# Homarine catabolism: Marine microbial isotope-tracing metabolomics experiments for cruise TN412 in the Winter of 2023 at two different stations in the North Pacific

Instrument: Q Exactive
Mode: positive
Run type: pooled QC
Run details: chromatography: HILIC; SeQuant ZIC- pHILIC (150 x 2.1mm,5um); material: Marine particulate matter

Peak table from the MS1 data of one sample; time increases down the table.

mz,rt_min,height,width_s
358.919,1.93,2.4e4,11
106.905,1.94,1.3e5,5
401.943,1.94,1.1e5,5
356.885,1.94,9.0e4,5
358.885,1.94,8.5e4,5
314.196,1.94,6.6e4,19
532.297,1.94,6.3e4,15
223.118,1.94,6.1e4,6
328.233,1.94,5.2e4,9
268.176,1.94,4.4e4,5
112.062,1.94,4.2e4,21
279.890,1.94,4.0e4,5
248.222,1.94,3.5e4,18
123.081,1.94,3.4e4,12
114.112,1.94,2.9e4,10
111.067,1.94,2.5e4,12
474.201,1.94,2.5e4,11
290.196,1.94,2.4e4,7
442.970,1.96,2.3e5,7
444.969,1.96,2.3e5,7
108.905,1.96,1.2e5,5
167.107,1.96,6.7e4,16
323.866,1.96,6.3e4,4
651.924,1.96,5.6e4,5
194.989,1.96,4.3e4,5
143.107,1.96,4.0e4,7
277.890,1.96,3.8e4,5
492.324,1.96,3.6e4,7
192.989,1.96,3.4e4,7
84.081,1.96,2.6e4,12
403.943,1.97,8.4e4,6
301.205,1.97,6.4e4,10
116.071,1.97,6.2e4,14
271.238,1.97,5.0e4,12
110.072,1.97,3.3e4,9
300.181,1.97,3.0e4,10
375.971,1.97,2.5e4,6
162.113,1.97,2.4e4,14
180.102,1.99,1.3e5,9
111.805,1.99,6.9e4,25
376.197,1.99,5.4e4,12
185.117,1.99,4.8e4,11
174.149,1.99,4.1e4,10
284.207,2.00,6.6e4,8
251.131,2.00,6.3e4,7
208.170,2.00,5.5e4,12
212.074,2.00,5.5e4,12
245.187,2.00,4.4e4,16
261.131,2.00,3.9e4,7
247.210,2.00,3.4e4,7
125.096,2.00,3.1e4,10
310.061,2.00,2.9e4,10
209.154,2.00,2.7e4,8
102.055,2.00,2.5e4,8
93.045,2.00,2.3e4,6
266.173,2.02,1.5e5,9
252.991,2.02,6.4e4,7
153.139,2.02,4.5e4,22
302.244,2.02,2.5e4,5
453.344,2.04,1.8e5,18
180.175,2.04,8.8e4,10
343.296,2.04,6.3e4,27
95.050,2.04,5.8e4,81
348.165,2.04,5.2e4,9
248.186,2.04,5.1e4,11
260.186,2.04,4.5e4,10
292.983,2.04,3.9e4,5
186.149,2.04,3.5e4,7
163.148,2.04,3.4e4,12
96.045,2.04,3.2e4,18
228.123,2.04,3.0e4,7
246.207,2.05,2.1e5,16
566.428,2.05,7.3e4,21
105.045,2.05,5.8e4,49
185.092,2.05,4.3e4,9
181.159,2.05,3.8e4,7
144.102,2.05,3.0e4,5
101.060,2.07,2.7e4,6
135.102,2.08,2.3e5,7
117.091,2.08,1.0e5,7
304.248,2.08,6.6e4,15
158.118,2.08,4.4e4,27
366.176,2.08,4.2e4,7
341.263,2.08,4.1e4,16
178.086,2.08,3.6e4,10
383.218,2.10,4.1e4,31
154.086,2.10,3.4e4,17
87.056,2.10,3.3e4,23
183.102,2.10,3.2e4,7
113.110,2.11,2.3e5,157
97.040,2.11,4.9e4,24
271.118,2.11,4.8e4,5
454.347,2.11,4.8e4,14
189.094,2.11,4.6e4,7
470.370,2.11,3.9e4,16
596.291,2.11,3.1e4,15
95.019,2.11,2.9e4,13
339.185,2.11,2.4e4,16
266.160,2.13,1.8e5,8
151.087,2.13,7.5e4,8
166.098,2.13,5.4e4,11
112.024,2.13,4.2e4,59
290.160,2.13,4.0e4,15
155.118,2.13,3.5e4,9
160.133,2.13,3.4e4,6
151.097,2.14,2.4e5,7
174.113,2.14,1.6e5,7
107.071,2.14,6.8e4,5
442.228,2.14,5.0e4,13
108.081,2.14,4.8e4,20
186.113,2.14,4.5e4,18
176.128,2.14,4.3e4,11
286.212,2.14,4.2e4,37
91.042,2.14,3.7e4,71
357.968,2.14,2.8e4,16
234.206,2.14,2.6e4,10
340.259,2.16,1.9e5,17
97.077,2.16,1.5e5,8
138.091,2.17,1.8e5,9
282.155,2.17,7.4e4,10
124.076,2.17,7.2e4,14
394.171,2.17,6.2e4,11
152.047,2.17,4.1e4,50
464.883,2.17,3.6e4,65
230.140,2.17,3.6e4,41
279.159,2.17,3.5e4,59
244.264,2.17,3.3e4,35
230.175,2.19,1.7e5,7
275.233,2.19,1.2e5,7
310.186,2.19,3.2e4,9
422.202,2.19,3.1e4,8
212.165,2.20,2.2e5,7
300.165,2.20,1.2e5,8
283.139,2.20,1.0e5,5
328.197,2.20,6.0e4,8
181.026,2.20,5.3e4,5
112.421,2.20,5.0e4,10
231.170,2.22,8.8e4,11
246.170,2.22,4.7e4,7
129.103,2.22,4.7e4,7
184.170,2.22,4.4e4,10
344.207,2.22,4.0e4,8
107.086,2.22,3.2e4,16
460.270,2.23,4.3e4,5
228.171,2.23,4.3e4,12
436.342,2.23,3.4e4,13
307.116,2.25,1.7e5,9
330.191,2.25,1.6e5,9
285.133,2.25,6.4e4,14
216.991,2.25,4.4e4,5
98.985,2.25,3.4e4,55
338.056,2.25,3.2e4,10
316.176,2.25,3.0e4,8
313.143,2.25,3.0e4,10
384.403,2.25,2.9e4,22
213.123,2.25,2.7e4,7
218.139,2.25,2.3e4,5
352.197,2.26,1.9e5,5
386.202,2.26,6.1e4,5
73.065,2.26,5.9e4,104
137.071,2.26,5.9e4,7
302.160,2.26,5.2e4,5
306.264,2.26,4.8e4,10
165.076,2.26,4.1e4,9
343.198,2.26,3.4e4,5
106.053,2.26,3.3e4,65
123.117,2.26,3.0e4,14
145.097,2.26,3.0e4,5
306.191,2.26,3.0e4,5
169.122,2.26,2.6e4,7
182.129,2.26,2.5e4,7
289.128,2.28,2.0e5,5
86.097,2.28,9.6e4,181
396.275,2.28,9.0e4,14
324.166,2.28,8.8e4,5
144.102,2.28,6.3e4,8
162.113,2.28,6.1e4,6
97.065,2.28,4.8e4,14
272.150,2.28,4.1e4,5
216.123,2.28,4.1e4,5
351.217,2.28,3.9e4,14
217.155,2.28,2.9e4,5
132.102,2.30,1.8e5,5
216.160,2.30,1.5e5,4
342.176,2.30,1.1e5,4
261.217,2.30,1.1e5,4
169.086,2.30,7.5e4,5
211.097,2.30,7.4e4,4
103.087,2.30,7.3e4,5
84.081,2.30,6.0e4,11
170.154,2.30,5.9e4,4
188.128,2.30,5.9e4,6
116.071,2.30,5.7e4,14
288.144,2.30,5.5e4,9
152.144,2.30,5.0e4,6
211.144,2.30,4.8e4,5
340.197,2.30,4.8e4,5
127.087,2.30,4.4e4,8
382.171,2.30,4.4e4,5
310.150,2.30,4.3e4,5
